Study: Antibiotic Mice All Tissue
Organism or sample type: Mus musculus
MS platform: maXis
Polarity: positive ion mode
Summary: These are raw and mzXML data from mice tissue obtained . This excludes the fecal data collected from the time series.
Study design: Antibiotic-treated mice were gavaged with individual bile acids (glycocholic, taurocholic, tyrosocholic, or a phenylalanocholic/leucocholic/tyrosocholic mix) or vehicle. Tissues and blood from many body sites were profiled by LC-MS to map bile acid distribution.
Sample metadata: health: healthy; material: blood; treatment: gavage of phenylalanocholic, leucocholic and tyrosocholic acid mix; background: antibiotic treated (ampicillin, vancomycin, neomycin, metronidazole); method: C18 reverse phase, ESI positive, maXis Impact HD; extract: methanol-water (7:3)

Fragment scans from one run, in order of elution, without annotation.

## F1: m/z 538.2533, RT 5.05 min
dominant (>50%) at m/z 538.2542.
major (15-50%) at m/z 520.2434.
minor (4-15%) at m/z 148.0078,502.2284,518.2070,521.2455,536.2291.
trace (<4%) at m/z 126.0221,164.9765,184.0729,339.2672,486.2604,520.1790,529.7446.

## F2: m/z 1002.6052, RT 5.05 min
dominant (>50%) at m/z 464.2827.
major (15-50%) at m/z 465.2855,482.2933.
minor (4-15%) at m/z 466.2846,483.2975,484.2949,500.3053,501.3054,999.6048.
trace (<4%) at m/z 467.2865,1000.6075.

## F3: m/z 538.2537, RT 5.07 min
dominant (>50%) at m/z 538.2516.
major (15-50%) at m/z 148.0036,520.2392.
minor (4-15%) at m/z 127.0325,128.0182,149.9892,151.0774,189.1628,316.1545,486.2608,502.2265,503.2325,521.2391,536.2311.

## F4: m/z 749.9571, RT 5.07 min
dominant (>50%) at m/z 464.2847.
major (15-50%) at m/z 465.2915.
minor (4-15%) at m/z 288.1261,466.2918,480.2833,482.2956,483.3010,501.3030.
trace (<4%) at m/z 84.1089,184.0784,201.1208,208.0775,462.2683,465.2148.

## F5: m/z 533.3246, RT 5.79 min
dominant (>50%) at m/z 184.0739.
major (15-50%) at m/z 104.1050,462.2761.
minor (4-15%) at m/z 98.9858,135.0811,187.1555,227.1440,241.0540,269.1886,319.2619,337.2327,337.2726,383.3269,463.2723.

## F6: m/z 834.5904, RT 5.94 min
dominant (>50%) at m/z 184.0735.
major (15-50%) at m/z 110.0693,120.0764,129.1024.
minor (4-15%) at m/z 102.0533,159.0879,185.0771,187.0735,231.1248,248.1355,311.1714,355.1991,356.2090,647.5176.

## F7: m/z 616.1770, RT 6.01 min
dominant (>50%) at m/z 616.1734.
major (15-50%) at m/z 557.1608,558.1625.
minor (4-15%) at m/z 103.0360,165.0901,228.1948,235.1466,311.2555,317.1540,559.1591.
trace (<4%) at m/z 295.0403.

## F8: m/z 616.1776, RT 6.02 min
dominant (>50%) at m/z 616.1772.
major (15-50%) at m/z 557.1651.
minor (4-15%) at m/z 558.1675,559.1624.
trace (<4%) at m/z 81.0629,104.1055,110.0700,119.0817,126.0225,335.2203,498.1497,543.1465,556.1442,614.1855.

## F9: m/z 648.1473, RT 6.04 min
dominant (>50%) at m/z 335.2184,615.1715,648.1516.
major (15-50%) at m/z 184.0729,616.1734.
minor (4-15%) at m/z 337.2295,560.0966,589.1445,590.1451,591.1530,615.0493,633.1177,634.1265,646.1561.

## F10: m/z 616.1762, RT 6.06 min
dominant (>50%) at m/z 557.1639,616.1763.
major (15-50%) at m/z 558.1666.
minor (4-15%) at m/z 555.1722,559.1694,614.1777.
trace (<4%) at m/z 184.0719,498.1475,543.1490,556.1706,557.0883,560.1607.

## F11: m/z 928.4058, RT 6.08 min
dominant (>50%) at m/z 616.1790.
major (15-50%) at m/z 617.1813.
minor (4-15%) at m/z 110.0698,183.1475,233.1222,247.1399,327.2036,614.1771,615.1901,617.1296,618.1813,619.1861.
trace (<4%) at m/z 86.0936,159.0905.

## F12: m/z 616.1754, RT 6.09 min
dominant (>50%) at m/z 557.1630,616.1765.
major (15-50%) at m/z 558.1652.
minor (4-15%) at m/z 614.1832.
trace (<4%) at m/z 498.1488,499.1499,543.1575,555.1657,559.1696.

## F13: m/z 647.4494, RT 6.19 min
dominant (>50%) at m/z 335.2159.
major (15-50%) at m/z 184.0719,336.2193.
minor (4-15%) at m/z 104.1054,333.2105.
trace (<4%) at m/z 133.1096,135.0427,240.1043,261.2018,334.2006,342.1862,362.2854,369.1846,491.2040.

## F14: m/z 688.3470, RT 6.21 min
dominant (>50%) at m/z 385.2762.
major (15-50%) at m/z 95.0842,134.0571,152.0728,170.0829,184.0736,188.0969,386.2768,481.2501.
minor (4-15%) at m/z 86.0578,140.0666,159.1203,206.1064,373.2086.

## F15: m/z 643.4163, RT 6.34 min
dominant (>50%) at m/z 333.2051.
major (15-50%) at m/z 334.2057.
minor (4-15%) at m/z 125.0009,184.0703,186.0743,203.1406,211.0334,283.0149,294.2135,313.1134,335.2380,361.2810,363.2865,463.2092.

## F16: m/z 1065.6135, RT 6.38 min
dominant (>50%) at m/z 184.0727,520.3410.
major (15-50%) at m/z 521.3380,544.3410.
minor (4-15%) at m/z 361.2770,478.2973,502.2837,545.3464,546.2817,568.3355,1063.6837.
trace (<4%) at m/z 522.2865,542.3171,568.2668.

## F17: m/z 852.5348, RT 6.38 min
dominant (>50%) at m/z 184.0721.
major (15-50%) at m/z 185.0769,483.2513,542.3137.
minor (4-15%) at m/z 86.0759,110.0597,123.0396,146.9755,187.1419,240.1304,497.2065,520.3358,543.3228,544.3470.

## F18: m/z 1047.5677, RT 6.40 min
dominant (>50%) at m/z 502.2917.
major (15-50%) at m/z 184.0723,361.2713,503.2985,520.3472,524.2697,526.2995,544.3475.
minor (4-15%) at m/z 204.0869,362.2845,484.2699,527.2968,545.3394,548.2838.

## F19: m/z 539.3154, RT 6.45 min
dominant (>50%) at m/z 104.1067,483.2462.
major (15-50%) at m/z 184.0736,502.3272.
minor (4-15%) at m/z 240.0977,337.2733,473.1926,484.2479,503.3420,539.3157.
trace (<4%) at m/z 86.0951,146.9809,337.2029,502.2571.

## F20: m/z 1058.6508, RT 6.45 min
dominant (>50%) at m/z 520.3386,544.3370.
major (15-50%) at m/z 542.3192,623.4428.
minor (4-15%) at m/z 104.1089,184.0815,521.3467,534.3505,545.3445,647.4390,1039.6700.
trace (<4%) at m/z 520.1917,543.3484,568.3513.

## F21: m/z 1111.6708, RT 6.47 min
dominant (>50%) at m/z 544.3374,568.3365.
major (15-50%) at m/z 104.1063,520.3293,542.3215,545.3412,569.3383,1111.6626.
minor (4-15%) at m/z 184.0720,507.2458,546.3389,566.3223,570.3564,590.3173.

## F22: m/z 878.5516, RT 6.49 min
dominant (>50%) at m/z 542.3216.
major (15-50%) at m/z 104.1059,483.2506,543.3244,544.3430,566.3225.
minor (4-15%) at m/z 184.0729,484.2523,507.2504,545.3376,567.3209.
trace (<4%) at m/z 86.0968,508.2634,568.3351.

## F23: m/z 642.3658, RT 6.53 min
dominant (>50%) at m/z 333.2023.
major (15-50%) at m/z 339.2896.
minor (4-15%) at m/z 151.0756,152.0720,184.0701,293.2090,294.2154,334.2023.
trace (<4%) at m/z 170.0832,291.0874,294.0718,335.2151,340.2882,558.3303.

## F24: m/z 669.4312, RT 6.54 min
dominant (>50%) at m/z 359.2184.
major (15-50%) at m/z 360.2215.
minor (4-15%) at m/z 184.0719,333.2080.
trace (<4%) at m/z 622.0338.

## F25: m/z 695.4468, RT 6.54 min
dominant (>50%) at m/z 359.2181.
major (15-50%) at m/z 184.0738,360.2251,383.2235.
trace (<4%) at m/z 175.0476,183.9986,185.0745,188.1064,268.0744,290.0608,293.2128,357.2039,361.2252,389.2339.

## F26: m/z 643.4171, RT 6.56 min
dominant (>50%) at m/z 333.2081.
major (15-50%) at m/z 151.0742,184.0688,334.2169.
minor (4-15%) at m/z 135.0848,140.0719,163.1425,173.0815,188.0930,190.0919,339.2812,339.3043,340.3014,459.3188.

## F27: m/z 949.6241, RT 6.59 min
dominant (>50%) at m/z 184.0735,496.3432.
major (15-50%) at m/z 497.3476.
minor (4-15%) at m/z 185.0770.
trace (<4%) at m/z 313.2750,454.2939,479.3259,498.3506.

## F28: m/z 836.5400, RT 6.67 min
dominant (>50%) at m/z 184.0721,518.3237.
major (15-50%) at m/z 104.1068,459.2483,519.3290.
minor (4-15%) at m/z 460.2509,496.3366,518.2589,520.3434.
trace (<4%) at m/z 86.0965,105.1087,184.0384,185.0715,185.0853.

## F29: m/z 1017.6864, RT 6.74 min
dominant (>50%) at m/z 184.0737,496.3368,522.3523.
major (15-50%) at m/z 497.3423,523.3622,1017.6826.
minor (4-15%) at m/z 104.1070,185.0763,498.3391,518.3157,520.3398,544.3584.
trace (<4%) at m/z 129.1005,524.3549.

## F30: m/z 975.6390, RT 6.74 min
dominant (>50%) at m/z 496.3379.
major (15-50%) at m/z 184.0728,497.3441.
minor (4-15%) at m/z 104.1057,496.2747,498.3433.
trace (<4%) at m/z 75.0934,86.0563,135.0418,243.1340,272.1316,478.3150,479.3307,480.3070.

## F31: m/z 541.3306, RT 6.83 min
dominant (>50%) at m/z 104.1066,485.2637.
major (15-50%) at m/z 504.3420.
minor (4-15%) at m/z 105.1077,184.0767,339.2921,475.2108,486.2635,505.3453.
trace (<4%) at m/z 146.9804,501.2422,504.2862,511.7885,541.3326.

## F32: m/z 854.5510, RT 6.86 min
dominant (>50%) at m/z 104.1059,544.3353.
major (15-50%) at m/z 184.0749,485.2660,545.3373.
minor (4-15%) at m/z 129.0681,140.0762,485.2097,486.2637,501.2480,522.3455,545.2742.
trace (<4%) at m/z 164.8528,381.2308.

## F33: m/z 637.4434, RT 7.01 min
dominant (>50%) at m/z 317.2075.
major (15-50%) at m/z 184.0723,318.2119,343.2232.
minor (4-15%) at m/z 325.2136,344.2296.
trace (<4%) at m/z 185.0760,319.2166.

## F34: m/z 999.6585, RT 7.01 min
dominant (>50%) at m/z 359.1890,377.1987,679.4241.
major (15-50%) at m/z 360.1923,661.4153,680.4262.
minor (4-15%) at m/z 341.1786,378.2027,643.4038,644.4073,662.4194.
trace (<4%) at m/z 361.1924,663.4142,681.4301.

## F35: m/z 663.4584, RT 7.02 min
dominant (>50%) at m/z 343.2231.
major (15-50%) at m/z 325.2130,344.2267.
trace (<4%) at m/z 184.0708,326.2181,341.2107,345.2307.

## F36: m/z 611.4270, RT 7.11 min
dominant (>50%) at m/z 184.0731,317.2086.
minor (4-15%) at m/z 185.0739,186.0797,318.2102.
trace (<4%) at m/z 109.1021,123.1200,124.9969,137.0599,210.0815,258.1308,272.0257,317.1412,373.0963.

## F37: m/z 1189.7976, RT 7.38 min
dominant (>50%) at m/z 524.3676.
major (15-50%) at m/z 104.1039,184.0701,525.3829,666.4339,1189.7828.
minor (4-15%) at m/z 524.2729,524.3264,667.4308,808.6048.

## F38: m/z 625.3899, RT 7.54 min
dominant (>50%) at m/z 184.0731,622.0314.
major (15-50%) at m/z 623.0303.
minor (4-15%) at m/z 165.0907,185.0759,540.0135.
trace (<4%) at m/z 124.9985,455.9836,477.9834,558.0139,559.0314.

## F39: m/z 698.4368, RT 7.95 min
dominant (>50%) at m/z 184.0728.
major (15-50%) at m/z 639.3647.
minor (4-15%) at m/z 86.0941,124.9985,146.9873,185.0755,515.3687,640.3765.
trace (<4%) at m/z 135.1130,186.0745,213.0090,516.3540,516.3853,558.3926.

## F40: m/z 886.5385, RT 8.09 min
dominant (>50%) at m/z 184.0733.
minor (4-15%) at m/z 104.1045,185.0777,268.0180,305.9836,339.2970,341.3027,604.5413,627.5248,628.5473,884.5125.
trace (<4%) at m/z 190.1594,233.0939,554.2720.

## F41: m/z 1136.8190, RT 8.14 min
dominant (>50%) at m/z 808.5818,809.5842.
major (15-50%) at m/z 810.5874.
minor (4-15%) at m/z 749.5173,750.5116,808.4900,811.5964.
trace (<4%) at m/z 751.5076,807.5663,808.3934.

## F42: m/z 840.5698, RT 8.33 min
dominant (>50%) at m/z 184.0729.
major (15-50%) at m/z 781.4971,840.5677.
minor (4-15%) at m/z 185.0752,657.5039,658.5099,659.4664,779.4745,782.5012,838.5598.
trace (<4%) at m/z 86.0959,186.0784,783.4442,783.5072.

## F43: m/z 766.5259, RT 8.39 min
dominant (>50%) at m/z 184.0730.
minor (4-15%) at m/z 185.0767,186.0777,623.5004,624.5063.
trace (<4%) at m/z 313.2750,625.5200.

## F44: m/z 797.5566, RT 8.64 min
dominant (>50%) at m/z 184.0726.
minor (4-15%) at m/z 185.0765,782.5740,797.5613.
trace (<4%) at m/z 652.5389,655.5611,780.5148,783.5849,794.5746.

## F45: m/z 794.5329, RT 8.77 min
dominant (>50%) at m/z 184.0733.
major (15-50%) at m/z 650.5210.
minor (4-15%) at m/z 146.9812,185.0757,611.4692,612.4689,649.5215,651.5199,735.4545,736.4543.
trace (<4%) at m/z 135.1217,613.4736,649.4670,790.6232.

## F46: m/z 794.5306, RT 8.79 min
dominant (>50%) at m/z 184.0731,611.4662,735.4560.
major (15-50%) at m/z 146.9814,612.4678,613.4775,649.5174,736.4604,737.4650,794.5308.
minor (4-15%) at m/z 185.0767,650.5240,651.5283,738.4764.

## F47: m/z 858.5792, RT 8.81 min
dominant (>50%) at m/z 184.0731.
minor (4-15%) at m/z 146.9832,185.0784,673.5099,675.5255,797.5000,798.4971,799.4961,856.5743.
trace (<4%) at m/z 671.4916,674.5198,675.4554,854.5494,855.5443.

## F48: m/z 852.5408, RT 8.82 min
dominant (>50%) at m/z 184.0729.
minor (4-15%) at m/z 146.9831,185.0753,669.4711,671.4862,791.4606,792.4595,793.4694,794.4697,850.5172,852.5367.
trace (<4%) at m/z 667.4536,795.4709,797.4855.

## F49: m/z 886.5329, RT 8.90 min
dominant (>50%) at m/z 184.0710.
major (15-50%) at m/z 283.9989.
minor (4-15%) at m/z 83.0912,184.0387,210.1457,305.9771,313.2771,322.0086,342.2986,527.2081,603.5348,625.5078,626.5242,884.5280.

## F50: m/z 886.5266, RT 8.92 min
dominant (>50%) at m/z 184.0748.
minor (4-15%) at m/z 153.1282,184.1495,185.0787,197.0522,203.1754,267.2657,267.9965,284.0035,339.2847,489.1279,603.5387,627.5192,700.4707.

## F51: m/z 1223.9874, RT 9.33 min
dominant (>50%) at m/z 423.3225.
major (15-50%) at m/z 424.3284,441.3331.
minor (4-15%) at m/z 425.3352,442.3353,823.6576,824.6634.
trace (<4%) at m/z 184.0765,424.2702,825.6646.

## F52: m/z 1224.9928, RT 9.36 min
dominant (>50%) at m/z 423.3203.
major (15-50%) at m/z 424.3288,441.3368.
minor (4-15%) at m/z 425.3237,442.3271,823.6657,824.6568.
trace (<4%) at m/z 189.1165,444.0713,825.6509,826.6725.

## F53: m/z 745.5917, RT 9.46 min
dominant (>50%) at m/z 184.0729,385.2721.
minor (4-15%) at m/z 185.0776,266.2817,279.2625,364.2607,386.2754,600.5085,601.5134,607.4995.
trace (<4%) at m/z 131.0827,135.1172,149.1316,602.5187.

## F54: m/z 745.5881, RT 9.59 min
dominant (>50%) at m/z 184.0722.
major (15-50%) at m/z 385.2754.
minor (4-15%) at m/z 279.2673,364.2643,386.2719.
trace (<4%) at m/z 134.1034,135.1163,137.1308,155.0849,159.1182,185.0824,203.1851,601.5140,605.5573.

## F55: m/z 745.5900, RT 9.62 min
dominant (>50%) at m/z 184.0737.
major (15-50%) at m/z 385.2757.
minor (4-15%) at m/z 131.0829,185.0759,279.2680,364.2634,386.2748,605.5436,607.5117.
trace (<4%) at m/z 91.0541,105.0680,133.1025,284.2904,365.2677.

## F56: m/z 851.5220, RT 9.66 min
dominant (>50%) at m/z 184.0740.
major (15-50%) at m/z 268.0029,283.9937.
minor (4-15%) at m/z 191.0896,231.1281,281.9940,284.9951,322.0120,323.0086,335.9932,551.5049,552.5018,578.2481,808.0067.

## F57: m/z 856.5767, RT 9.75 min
dominant (>50%) at m/z 184.0740.
major (15-50%) at m/z 305.9789.
minor (4-15%) at m/z 86.0976,146.9913,153.0871,185.0591,185.0790,207.9953,283.9951,306.9792,563.4258,578.2790,672.5161,856.5798.

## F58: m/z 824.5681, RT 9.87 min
dominant (>50%) at m/z 184.0723.
minor (4-15%) at m/z 185.0750,186.0783,283.9988.

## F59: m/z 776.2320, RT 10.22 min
dominant (>50%) at m/z 184.0735,299.0609,355.0689.
major (15-50%) at m/z 223.0617,300.0637,356.0663,359.0279,360.0276,371.1006,429.0965.
minor (4-15%) at m/z 281.0541,285.0091,297.0793,357.0687.

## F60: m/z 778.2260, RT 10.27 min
dominant (>50%) at m/z 184.0717.
major (15-50%) at m/z 355.0634.
minor (4-15%) at m/z 146.9816,185.0724,223.0635,225.0394,285.0059,299.0591,300.0650,356.0672,359.0273,371.0985,373.1020,639.4951.

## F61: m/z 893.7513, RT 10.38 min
dominant (>50%) at m/z 429.3713.
major (15-50%) at m/z 430.3763.
minor (4-15%) at m/z 117.0262,165.0904,205.1162,243.2068,268.0052,277.2122,280.2611,323.0170,324.0173,431.3774,832.6193,833.5989.

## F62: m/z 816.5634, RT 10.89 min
dominant (>50%) at m/z 184.0729.
major (15-50%) at m/z 185.0724.
minor (4-15%) at m/z 573.4853,756.5634,757.5598.
trace (<4%) at m/z 642.5052,812.6158,814.5208.

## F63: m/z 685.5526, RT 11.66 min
dominant (>50%) at m/z 317.2097.
major (15-50%) at m/z 318.2161,685.5479.
minor (4-15%) at m/z 149.1325,162.1103,173.1294,201.1617,222.8818,251.1544,318.1608,319.2098.

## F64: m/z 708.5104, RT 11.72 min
dominant (>50%) at m/z 663.4553.
major (15-50%) at m/z 369.3459,370.3571,551.3262,607.3850,608.3970,664.4557,665.4642.
minor (4-15%) at m/z 167.1132,184.0704,222.8824,295.2237,552.3378,663.3878.

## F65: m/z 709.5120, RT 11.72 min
dominant (>50%) at m/z 663.4504.
major (15-50%) at m/z 277.2141,295.2263,369.3535,607.3889,608.3853,664.4572,665.4500.
minor (4-15%) at m/z 370.3505,551.3373,552.3359,609.3980,663.3759,709.5151.

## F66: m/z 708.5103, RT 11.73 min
dominant (>50%) at m/z 495.2658,551.3278,607.3858,663.4495.
major (15-50%) at m/z 496.2624,552.3261,608.3972,664.4575.
minor (4-15%) at m/z 184.0741,369.3459,439.2080,497.2664,553.3344,609.4083.

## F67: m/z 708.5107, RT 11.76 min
dominant (>50%) at m/z 495.2646,551.3240,607.3880,663.4502.
major (15-50%) at m/z 496.2663,552.3307,608.3892,664.4568.
minor (4-15%) at m/z 369.3450,439.2029,553.3361,609.4005,665.4565.
trace (<4%) at m/z 708.5078.

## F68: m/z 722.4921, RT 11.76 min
dominant (>50%) at m/z 495.2644,551.3300,607.3873,685.4323.
major (15-50%) at m/z 496.2689,552.3312,608.3940,663.4492,664.4521.
minor (4-15%) at m/z 439.2038,497.2610,553.3301,609.4003,686.4376.

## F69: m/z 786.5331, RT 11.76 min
dominant (>50%) at m/z 124.0864,184.0743.
major (15-50%) at m/z 607.3945,663.4585.
minor (4-15%) at m/z 122.0964,123.0914,125.0889,146.9830,185.0742,495.2706,551.3270,552.3357,608.3968,664.4571.

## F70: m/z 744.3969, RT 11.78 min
dominant (>50%) at m/z 685.4330.
major (15-50%) at m/z 686.4373,687.4523.
minor (4-15%) at m/z 83.0618,120.9679,369.3478,375.2149,495.2636,551.3279,607.4036,663.4667,685.3585,685.5775,689.5228.

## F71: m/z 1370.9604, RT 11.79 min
dominant (>50%) at m/z 708.5070.
major (15-50%) at m/z 663.4466,709.5156.
minor (4-15%) at m/z 664.4611,709.4518,710.5097.
trace (<4%) at m/z 664.3813.

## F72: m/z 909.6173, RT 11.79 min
dominant (>50%) at m/z 124.0865,247.1639.
minor (4-15%) at m/z 179.1446,206.1405,240.2346,245.0952,246.1334,248.1328,248.1611,305.9812,685.4478.

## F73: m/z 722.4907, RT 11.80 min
dominant (>50%) at m/z 495.2652,551.3278,607.3927,663.4531,685.4342.
major (15-50%) at m/z 496.2684,552.3318,608.3914,664.4601.
minor (4-15%) at m/z 439.2050,497.2742,609.4014,665.4584,686.4363.

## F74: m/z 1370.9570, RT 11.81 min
dominant (>50%) at m/z 708.5101.
major (15-50%) at m/z 709.5126.
minor (4-15%) at m/z 663.4413,664.4543,710.5153.
trace (<4%) at m/z 655.3737,663.3853.

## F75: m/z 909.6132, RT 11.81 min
dominant (>50%) at m/z 124.0874,247.1673.
major (15-50%) at m/z 248.1672.
minor (4-15%) at m/z 124.0091,184.0692,206.1436,216.1323,249.1718,305.9881,604.5212,685.4260,686.5577.
trace (<4%) at m/z 246.2493,316.0104.

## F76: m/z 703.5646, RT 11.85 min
dominant (>50%) at m/z 184.0734,335.2164.
major (15-50%) at m/z 703.5735.
minor (4-15%) at m/z 98.9833,125.0008,185.0769,295.1080,333.2059,336.2196,340.9819,429.0931,495.2593,551.3300,607.4080.

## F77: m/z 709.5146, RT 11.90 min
dominant (>50%) at m/z 369.3503,663.4519.
major (15-50%) at m/z 277.2160,295.2267,370.3530,607.3910,608.4017,664.4593.
minor (4-15%) at m/z 121.0986,184.0716,257.2265,551.3191,665.4534,709.5160.

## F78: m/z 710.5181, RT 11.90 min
dominant (>50%) at m/z 369.3503,607.3934,663.4550,664.4566.
major (15-50%) at m/z 295.2237,370.3516,551.3388,608.3842,665.4670,708.5174.
minor (4-15%) at m/z 277.2211,278.2170,371.3616,608.3292.

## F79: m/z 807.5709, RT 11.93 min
dominant (>50%) at m/z 184.0730.
minor (4-15%) at m/z 185.0810,685.5455,749.5143,807.5637.
trace (<4%) at m/z 146.9817,187.0738,369.3631,625.5144,630.6214,749.5624,750.5906,753.5113.

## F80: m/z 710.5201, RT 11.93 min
dominant (>50%) at m/z 369.3507,663.4594.
major (15-50%) at m/z 278.2205,295.2281,370.3531,551.3441,607.3928,664.4592,708.5078.
minor (4-15%) at m/z 608.4030,609.3936,665.4635,708.5975,708.6371.

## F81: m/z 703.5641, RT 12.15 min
dominant (>50%) at m/z 184.0728,335.2191,703.5580.
major (15-50%) at m/z 336.2184.
minor (4-15%) at m/z 223.0627,333.1995,701.5547.
trace (<4%) at m/z 83.0773,161.1364,181.0764,185.0747,317.1977,331.1797,332.1880.

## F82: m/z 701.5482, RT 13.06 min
dominant (>50%) at m/z 333.2035.
major (15-50%) at m/z 184.0735,334.2080,335.2190,701.5480.
trace (<4%) at m/z 121.1049,333.1213,336.2138.

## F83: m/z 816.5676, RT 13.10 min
dominant (>50%) at m/z 184.0742.
major (15-50%) at m/z 185.0763,756.5609.
minor (4-15%) at m/z 146.9824,158.0986,164.0083,186.0761,219.1711,629.4594,697.4824,701.5377,702.5517,757.5471,758.5660.

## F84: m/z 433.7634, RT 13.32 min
dominant (>50%) at m/z 184.0734.
major (15-50%) at m/z 163.0154,185.0117,189.0057,264.2694.
minor (4-15%) at m/z 124.9985,173.0107,174.9897,177.0054,181.0267,187.0049,191.0061,195.0654,223.0267.
